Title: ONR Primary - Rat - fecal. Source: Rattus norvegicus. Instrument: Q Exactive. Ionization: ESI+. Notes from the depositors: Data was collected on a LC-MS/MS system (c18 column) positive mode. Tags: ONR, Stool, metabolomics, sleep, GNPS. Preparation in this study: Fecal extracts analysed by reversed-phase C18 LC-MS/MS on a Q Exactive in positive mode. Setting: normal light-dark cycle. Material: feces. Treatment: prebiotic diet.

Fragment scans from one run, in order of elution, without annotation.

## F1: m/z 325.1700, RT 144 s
86.097:11 181.098:36 192.867:6 225.158:35 325.175:100

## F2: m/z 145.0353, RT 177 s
62.930:5 72.081:4 84.960:90 97.008:5 100.112:2 102.970:12 103.956:4 104.008:2 117.070:2 120.981:5 121.966:31 122.019:100

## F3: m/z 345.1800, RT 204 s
55.014:5 69.904:4 83.042:4 84.883:4 91.913:7 100.075:6 190.084:24 275.196:5 327.168:100 328.172:10 345.178:64

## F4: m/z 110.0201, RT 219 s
67.055:7 77.999:14 81.070:2 86.007:4 87.004:100 88.005:6 96.009:9 97.010:3

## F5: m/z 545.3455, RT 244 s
229.862:6 288.141:5 545.341:100

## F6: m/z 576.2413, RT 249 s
91.997:4 136.922:8 154.932:32 163.166:4 172.943:100 190.953:57 195.959:60 213.969:60 373.204:5 453.161:37 454.165:4 471.173:95 530.213:9

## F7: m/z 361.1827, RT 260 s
59.986:2 60.045:14 81.070:3 90.092:2 109.050:3 109.101:3 140.001:2 176.850:3 187.133:2 237.164:62 238.167:4 283.138:3 283.169:100 283.198:5 284.172:15 298.193:53 328.241:3 336.952:3

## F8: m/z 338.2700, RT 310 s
91.914:5 93.010:5 180.102:37 188.776:6 245.299:6 307.000:6 321.257:45 338.267:100

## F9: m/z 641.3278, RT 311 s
64.985:4 91.914:8 158.030:6 204.051:5 212.066:37 224.066:100 225.070:9 315.167:8 337.150:68 349.148:6 355.935:5 374.655:5 386.426:5

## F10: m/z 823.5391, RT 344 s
91.914:5 142.930:3 285.297:3 304.328:3 395.228:4 413.236:39 427.985:3 431.249:57 432.253:6 443.117:3 449.257:100 450.260:11 467.269:16 677.904:3

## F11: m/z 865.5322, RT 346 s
80.948:100 437.264:16 473.241:35 474.245:4

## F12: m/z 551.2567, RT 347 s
64.978:6 72.042:4 91.912:21 136.112:53 148.194:5 150.176:4 156.975:4 158.965:33 180.102:100 181.106:6 259.180:34 358.201:5 415.283:33 437.267:21

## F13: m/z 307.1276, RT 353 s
90.977:11 154.989:7 159.040:44 307.128:100

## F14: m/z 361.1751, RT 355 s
62.982:2 184.135:2 321.182:31 343.164:16 361.175:100

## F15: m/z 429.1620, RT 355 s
52.011:6 361.175:100 362.176:11

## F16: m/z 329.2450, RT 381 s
90.977:70 220.935:44 293.945:10 329.246:100

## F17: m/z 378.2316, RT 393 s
80.948:2 243.091:22 261.101:9 319.195:38 320.197:5 337.205:100 338.208:12 355.216:42 356.219:5

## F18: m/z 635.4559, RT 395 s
55.896:6 60.918:5 136.894:6 243.091:11 280.899:6 319.196:11 337.204:100 355.217:65 378.232:9 423.684:7 593.529:7

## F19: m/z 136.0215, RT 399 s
71.029:3 79.054:3 81.070:4 91.054:3 93.070:7 107.086:5 136.022:100

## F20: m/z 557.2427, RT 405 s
90.977:59 108.118:6 116.899:7 421.269:100 422.271:10 489.258:28 557.243:8

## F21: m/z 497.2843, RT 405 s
90.977:100 429.298:81 430.302:9 433.266:19 451.275:8 472.485:2 497.292:4

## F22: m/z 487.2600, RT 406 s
80.948:100 144.961:3 356.410:3

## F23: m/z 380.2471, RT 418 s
56.966:3 80.948:3 113.153:2 122.007:3 182.134:3 185.011:3 189.006:4 321.210:54 322.212:2 339.221:100 340.225:12 357.232:51 358.235:4 375.243:4

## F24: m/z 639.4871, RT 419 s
98.866:5 116.846:4 321.210:46 339.221:100 340.225:9 357.231:65 394.422:5 466.209:5

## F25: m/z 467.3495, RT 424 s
80.924:42 80.948:46 103.847:38 109.105:38 262.923:86 344.342:47 367.261:100 433.052:43

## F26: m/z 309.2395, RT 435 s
90.977:28 144.034:6 309.239:100

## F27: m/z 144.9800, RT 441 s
62.930:17 103.956:12 121.966:100 144.982:5

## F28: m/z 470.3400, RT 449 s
275.290:5 311.035:5 321.277:35 369.275:8 470.336:100

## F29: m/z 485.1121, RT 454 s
64.978:12 91.031:5 95.926:5 109.087:5 251.862:6 290.946:5 356.766:6 394.214:6 485.113:100

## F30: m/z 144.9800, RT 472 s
62.930:19 103.956:11 121.966:100 144.982:6

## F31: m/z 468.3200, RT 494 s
87.947:4 172.049:7 273.960:4 319.261:18 365.676:5 468.320:100

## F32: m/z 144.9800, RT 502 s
62.930:18 103.956:13 121.966:100 144.982:5

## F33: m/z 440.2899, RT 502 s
90.977:12 91.913:4 172.050:5 176.787:3 186.037:4 291.231:26 318.962:3 349.434:3 363.034:3 378.103:3 425.097:3 440.288:100

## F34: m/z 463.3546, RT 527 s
60.088:6 90.977:10 91.912:7 108.007:6 148.867:7 184.157:6 184.890:10 198.151:7 203.011:7 267.142:8 463.355:100

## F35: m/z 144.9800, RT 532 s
62.930:21 103.956:12 121.966:100 144.982:6

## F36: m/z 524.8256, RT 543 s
122.865:5 165.145:6 184.889:100 252.877:63 320.865:39 513.970:6

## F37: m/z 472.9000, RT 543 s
64.978:100 90.976:12 94.076:3 128.872:3 200.952:69 224.154:3

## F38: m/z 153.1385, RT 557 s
88.005:9 89.002:25 97.010:5 98.008:17 100.014:9 109.020:4 112.018:5 117.960:4 140.976:4 153.139:100

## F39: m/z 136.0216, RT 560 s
94.065:4 136.022:100

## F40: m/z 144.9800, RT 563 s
62.930:18 103.956:11 121.966:100 144.982:5

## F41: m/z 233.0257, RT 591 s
65.950:5 87.977:51 104.009:100 105.004:13 111.923:6 133.864:7 147.014:26

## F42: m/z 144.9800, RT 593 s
62.929:19 103.956:11 121.966:100 144.982:6

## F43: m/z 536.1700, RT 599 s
73.047:12 91.057:20 149.045:17 167.056:40 168.056:3 195.971:9 223.064:5 225.043:6 239.095:8 263.958:6 281.052:11 283.030:5 299.062:100 300.062:13 331.946:4 344.977:12 359.028:9 415.038:9

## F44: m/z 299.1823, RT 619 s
104.008:6 156.138:8 162.999:27 205.248:7 253.177:11 268.000:7 299.183:100

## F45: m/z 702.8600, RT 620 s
90.977:48 93.069:4 158.964:53 168.856:4 196.035:4 226.952:100 362.927:8

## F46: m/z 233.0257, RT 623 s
87.977:62 104.008:100 147.014:13 168.931:6 171.044:6 174.127:6 179.869:7 184.844:6

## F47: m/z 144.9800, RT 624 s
62.930:19 103.956:12 121.966:100 144.982:6

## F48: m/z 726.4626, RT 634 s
52.918:5 91.912:10 130.005:7 300.246:7 330.403:7 685.436:100 686.439:31 720.458:8

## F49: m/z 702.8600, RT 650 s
90.977:53 109.938:3 117.160:4 144.816:3 158.965:63 226.952:100 362.927:4 514.963:4 528.194:4 579.885:4 698.584:4

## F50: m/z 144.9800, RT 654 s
62.930:19 103.956:12 121.966:100 144.982:6

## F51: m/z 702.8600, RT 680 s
76.896:4 82.023:4 90.977:57 133.101:3 158.964:61 185.061:3 196.091:5 226.952:100 312.901:4 362.927:6 452.382:4 458.437:4
